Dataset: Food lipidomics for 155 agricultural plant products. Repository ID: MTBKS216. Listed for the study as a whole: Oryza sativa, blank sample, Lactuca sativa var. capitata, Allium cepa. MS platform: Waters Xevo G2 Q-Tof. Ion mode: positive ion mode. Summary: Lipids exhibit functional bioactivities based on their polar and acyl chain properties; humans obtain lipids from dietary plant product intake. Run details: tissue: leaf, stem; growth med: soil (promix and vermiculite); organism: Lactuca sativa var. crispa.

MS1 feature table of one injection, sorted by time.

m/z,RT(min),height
167.033,7.02,4.3e2
660.594,7.02,4.3e2
655.622,7.02,3.8e2
1012.862,7.02,3.7e2
680.693,7.02,3.5e2
842.650,7.02,3.2e2
673.462,7.02,3.0e2
578.586,7.02,2.9e2
1114.881,7.02,9.2e2
129.101,7.02,4.1e2
908.554,7.02,3.6e2
1465.992,7.03,1.6e3
782.560,7.03,7.3e2
563.525,7.03,7.3e2
747.603,7.03,6.4e2
426.296,7.03,4.8e2
808.541,7.03,4.5e2
279.159,7.03,4.1e2
887.750,7.03,4.1e2
338.340,7.03,3.7e2
443.371,7.03,3.1e2
713.482,7.03,8.9e2
1010.855,7.03,7.7e2
759.576,7.03,6.2e2
716.519,7.04,9.7e2
537.442,7.04,7.4e2
901.755,7.04,6.0e2
561.559,7.04,5.6e2
1448.965,7.04,5.6e2
907.523,7.04,3.9e2
622.594,7.04,3.3e2
941.658,7.05,1.3e3
575.534,7.05,9.7e2
1465.941,7.05,7.2e2
619.613,7.05,5.5e2
764.709,7.05,4.6e2
561.568,7.05,4.4e2
445.367,7.05,4.1e2
687.617,7.05,3.5e2
829.641,7.05,3.4e2
